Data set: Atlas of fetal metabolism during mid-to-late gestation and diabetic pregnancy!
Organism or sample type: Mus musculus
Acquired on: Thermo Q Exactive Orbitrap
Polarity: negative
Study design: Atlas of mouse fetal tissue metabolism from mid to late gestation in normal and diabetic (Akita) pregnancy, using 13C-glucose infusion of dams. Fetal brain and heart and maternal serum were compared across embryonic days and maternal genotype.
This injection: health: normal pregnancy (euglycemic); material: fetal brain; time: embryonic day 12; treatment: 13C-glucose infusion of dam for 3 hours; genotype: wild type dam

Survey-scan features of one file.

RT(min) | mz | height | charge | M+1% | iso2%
0.39 | 167.0523 | 2.1e4 | - | - | -
0.61 | 184.9859 | 2.9e4 | - | - | -
0.61 | 166.0753 | 2.9e4 | - | - | -
0.61 | 182.9421 | 2.0e4 | - | - | -
0.61 | 166.0645 | 1.4e4 | - | - | -
0.72 | 184.9367 | 1.4e4 | - | - | -
0.84 | 167.0522 | 2.3e4 | - | - | -
1.01 | 166.0605 | 2.2e4 | - | - | -
1.07 | 182.8965 | 1.3e5 | - | - | -
1.07 | 182.9375 | 8.9e4 | - | - | -
1.07 | 184.8923 | 4.1e4 | - | - | -
1.07 | 165.9956 | 3.5e4 | - | - | -
1.07 | 166.0644 | 1.4e4 | - | - | -
1.12 | 182.9909 | 9.3e4 | - | - | -
1.12 | 184.9882 | 3.1e4 | - | - | -
1.18 | 183.0275 | 1.0e5 | - | - | -
1.29 | 182.9561 | 8.3e4 | - | - | -
1.39 | 784.5112 | 2.2e5 | 1 | 47 | -
1.39 | 416.7597 | 2.1e5 | - | - | -
1.39 | 98.3960 | 1.9e5 | - | - | -
1.39 | 911.5622 | 1.7e5 | - | - | -
1.39 | 864.5746 | 1.6e5 | - | - | -
1.39 | 882.5235 | 1.6e5 | - | - | -
1.39 | 862.5578 | 1.4e5 | - | - | -
1.39 | 909.5464 | 1.2e5 | - | - | -
1.45 | 742.5370 | 2.2e5 | - | - | -
1.45 | 121.3210 | 2.0e5 | - | - | -
1.45 | 740.5209 | 1.9e5 | - | - | -
1.45 | 894.5834 | 1.9e5 | - | - | -
1.45 | 681.2940 | 1.8e5 | - | - | -
1.45 | 774.5401 | 1.8e5 | - | - | -
1.45 | 469.2480 | 1.7e5 | - | - | -
1.45 | 716.5210 | 1.7e5 | - | - | -
1.45 | 339.3256 | 1.6e5 | - | - | -
1.45 | 736.4910 | 1.5e5 | 1 | 57 | -
1.45 | 429.2839 | 1.4e5 | - | - | -
1.45 | 367.3571 | 1.3e5 | - | - | -
1.45 | 546.9407 | 1.2e5 | - | - | -
1.45 | 325.3107 | 1.2e5 | - | - | -
1.45 | 473.2810 | 8.6e4 | - | - | -
1.49 | 336.3264 | 2.2e5 | - | - | -
1.49 | 293.1778 | 2.1e5 | - | - | -
1.49 | 485.3989 | 2.0e5 | - | - | -
1.49 | 337.3106 | 1.9e5 | - | - | -
1.49 | 776.5568 | 1.9e5 | - | - | -
1.49 | 892.5679 | 1.8e5 | 1 | 62 | -
1.49 | 77.4778 | 1.7e5 | - | - | -
1.49 | 303.1988 | 1.4e5 | - | - | -
1.49 | 418.3164 | 1.4e5 | - | - | -
1.49 | 88.0612 | 1.3e5 | - | - | -
1.49 | 91.1757 | 1.1e5 | - | - | -
1.49 | 485.1379 | 1.1e5 | - | - | -
1.49 | 335.1516 | 1.0e5 | - | - | -
1.49 | 309.1736 | 9.9e4 | - | - | -
1.49 | 90.9519 | 9.9e4 | - | - | -
1.49 | 341.2695 | 9.9e4 | - | - | -
1.49 | 428.2069 | 8.2e4 | - | - | -
1.49 | 136.8213 | 6.5e4 | - | - | -
1.54 | 295.2267 | 2.1e5 | - | - | -
1.54 | 485.1602 | 1.8e5 | - | - | -
1.54 | 267.2322 | 1.7e5 | - | - | -
1.54 | 275.1679 | 1.6e5 | - | - | -
1.54 | 227.1540 | 1.6e5 | - | - | -
1.54 | 270.2072 | 1.6e5 | - | - | -
1.54 | 417.3212 | 1.5e5 | - | - | -
1.54 | 335.1855 | 1.3e5 | - | - | -
1.54 | 309.2789 | 1.2e5 | - | - | -
1.54 | 637.3046 | 1.1e5 | - | - | -
1.54 | 421.1536 | 1.0e5 | - | - | -
1.54 | 305.2474 | 9.8e4 | - | - | -
1.54 | 768.5257 | 9.2e4 | - | - | -
1.54 | 88.1726 | 7.1e4 | - | - | -
1.54 | 91.2423 | 7.0e4 | - | - | -
1.58 | 371.2791 | 2.3e5 | - | - | -
1.58 | 255.3445 | 2.2e5 | - | - | -
1.58 | 401.3257 | 2.1e5 | - | - | -
1.58 | 280.2890 | 2.1e5 | - | - | -
1.58 | 168.9880 | 2.0e5 | - | - | -
1.58 | 239.2007 | 2.0e5 | - | - | -
1.58 | 241.1801 | 1.9e5 | - | - | -
1.58 | 310.3110 | 1.9e5 | - | - | -
1.58 | 373.2949 | 1.9e5 | - | - | -
1.58 | 283.1912 | 1.8e5 | - | - | -
1.58 | 225.1849 | 1.2e5 | - | - | -
1.58 | 743.5399 | 1.2e5 | - | - | -
1.58 | 240.0583 | 1.0e5 | - | - | -
1.58 | 421.2714 | 9.6e4 | - | - | -
1.58 | 599.3182 | 9.5e4 | - | - | -
1.58 | 249.1491 | 9.2e4 | - | - | -
1.58 | 429.1542 | 9.1e4 | - | - | -
1.58 | 299.2215 | 7.8e4 | - | - | -
1.63 | 341.2432 | 2.3e5 | - | - | -
1.63 | 213.1485 | 2.2e5 | - | - | -
1.63 | 403.3056 | 2.2e5 | - | - | -
1.63 | 255.2632 | 1.6e5 | - | - | -
1.63 | 197.1534 | 1.6e5 | - | - | -
1.63 | 311.2220 | 1.5e5 | - | - | -
1.63 | 307.2748 | 1.4e5 | - | - | -
1.63 | 375.3105 | 1.4e5 | - | - | -
1.63 | 412.1755 | 1.2e5 | - | - | -
1.63 | 896.5980 | 1.1e5 | - | - | -
1.63 | 323.2692 | 1.0e5 | - | - | -
1.63 | 321.2095 | 9.3e4 | - | - | -
1.63 | 763.5591 | 9.2e4 | - | - | -
1.63 | 814.5223 | 9.1e4 | - | - | -
1.63 | 70.3169 | 8.4e4 | - | - | -
1.68 | 280.2989 | 2.2e5 | - | - | -
1.68 | 480.3084 | 2.0e5 | - | - | -
1.68 | 431.3365 | 2.0e5 | - | - | -
1.68 | 169.1220 | 1.9e5 | - | - | -
1.68 | 585.3583 | 1.7e5 | - | - | -
1.68 | 280.3204 | 1.7e5 | - | - | -
1.68 | 524.2972 | 1.5e5 | - | - | -
1.68 | 183.1377 | 1.5e5 | - | - | -
1.68 | 145.0492 | 1.4e5 | - | - | -
1.68 | 848.5947 | 1.3e5 | - | - | -
1.68 | 313.2375 | 1.3e5 | - | - | -
1.68 | 301.2009 | 1.3e5 | - | - | -
1.68 | 233.1539 | 1.2e5 | - | - | -
1.68 | 223.0273 | 1.2e5 | - | - | -
1.68 | 239.1282 | 1.1e5 | - | - | -
1.68 | 248.5810 | 1.1e5 | - | - | -
1.68 | 290.2119 | 1.1e5 | - | - | -
1.68 | 285.2059 | 9.5e4 | - | - | -
1.73 | 721.3965 | 2.2e5 | 2 | 56 | -
1.73 | 524.2763 | 2.2e5 | - | - | -
1.73 | 341.2794 | 1.8e5 | - | - | -
1.73 | 210.1488 | 1.4e5 | - | - | -
1.73 | 481.2450 | 1.3e5 | - | - | -
1.73 | 199.1330 | 1.3e5 | - | - | -
1.73 | 395.2735 | 1.2e5 | - | - | -
1.73 | 241.1437 | 1.2e5 | - | - | -
1.73 | 187.1327 | 1.1e5 | - | - | -
1.73 | 182.9880 | 1.1e5 | - | - | -
1.73 | 462.2976 | 9.7e4 | - | - | -
1.78 | 582.3392 | 2.2e5 | 1 | 43 | -
1.78 | 580.3237 | 1.8e5 | 1 | 52 | -
1.78 | 478.2920 | 1.8e5 | - | - | -
1.78 | 185.1171 | 1.5e5 | - | - | -
1.78 | 281.3191 | 1.4e5 | - | - | -
1.78 | 184.1330 | 1.3e5 | - | - | -
1.78 | 155.0699 | 1.3e5 | - | - | -
1.78 | 433.1492 | 1.3e5 | - | - | -
1.78 | 307.2112 | 1.1e5 | - | - | -
1.78 | 346.2146 | 9.2e4 | - | - | -
1.78 | 201.1489 | 8.4e4 | - | - | -
1.78 | 528.3084 | 8.1e4 | - | - | -
1.78 | 381.2021 | 7.0e4 | - | - | -
1.83 | 465.1434 | 1.8e5 | - | - | -
1.83 | 242.1753 | 1.7e5 | - | - | -
1.83 | 99.0436 | 1.3e5 | - | - | -
1.83 | 436.2818 | 1.2e5 | - | - | -
1.83 | 482.2520 | 1.1e5 | - | - | -
1.83 | 409.2347 | 1.0e5 | - | - | -
1.83 | 213.1121 | 9.7e4 | - | - | -
1.83 | 227.1279 | 9.2e4 | - | - | -
1.83 | 257.1386 | 9.0e4 | - | - | -
1.83 | 528.2919 | 6.8e4 | - | - | -
1.83 | 688.4899 | 6.1e4 | - | - | -
1.87 | 720.8949 | 2.2e5 | - | - | -
1.87 | 253.0711 | 2.1e5 | - | - | -
1.87 | 415.1388 | 2.1e5 | - | - | -
1.87 | 765.5210 | 1.5e5 | - | - | -
1.87 | 554.3071 | 1.1e5 | - | - | -
1.87 | 267.1136 | 9.7e4 | - | - | -
1.87 | 151.0386 | 9.5e4 | - | - | -
1.87 | 903.4597 | 7.4e4 | 2 | 104 | -
1.92 | 164.9767 | 1.9e5 | - | - | -
1.92 | 173.1170 | 1.7e5 | - | - | -
1.92 | 127.0749 | 1.7e5 | - | - | -
1.92 | 238.1267 | 1.6e5 | - | - | -
1.92 | 201.1120 | 1.4e5 | - | - | -
1.92 | 156.1015 | 1.3e5 | - | - | -
1.92 | 197.0808 | 7.7e4 | - | - | -
1.97 | 185.0806 | 2.1e5 | - | - | -
1.97 | 183.1014 | 1.8e5 | - | - | -
1.97 | 187.0963 | 1.6e5 | - | - | -
1.97 | 243.1592 | 1.5e5 | - | - | -
1.97 | 311.0762 | 1.5e5 | - | - | -
1.97 | 283.1182 | 1.4e5 | - | - | -
1.97 | 169.0857 | 1.4e5 | - | - | -
1.97 | 145.0856 | 1.4e5 | - | - | -
1.97 | 143.0699 | 1.3e5 | - | - | -
1.97 | 189.1120 | 1.1e5 | - | - | -
1.97 | 173.0806 | 1.1e5 | - | - | -
1.97 | 152.0702 | 1.0e5 | - | - | -
1.97 | 182.9349 | 8.9e4 | - | - | -
1.97 | 229.1073 | 8.4e4 | - | - | -
1.97 | 227.0916 | 8.0e4 | - | - | -
1.97 | 215.0913 | 7.9e4 | - | - | -
1.97 | 243.1228 | 7.6e4 | - | - | -
1.97 | 229.1437 | 5.9e4 | - | - | -
2.02 | 357.0605 | 1.4e5 | - | - | -
2.02 | 192.0652 | 1.2e5 | - | - | -
2.02 | 220.0639 | 1.1e5 | - | - | -
2.02 | 140.0703 | 8.6e4 | - | - | -
2.02 | 113.0228 | 8.1e4 | - | - | -
2.02 | 221.1382 | 7.0e4 | - | - | -
2.07 | 188.0916 | 2.0e5 | - | - | -
2.07 | 185.1282 | 1.8e5 | - | - | -
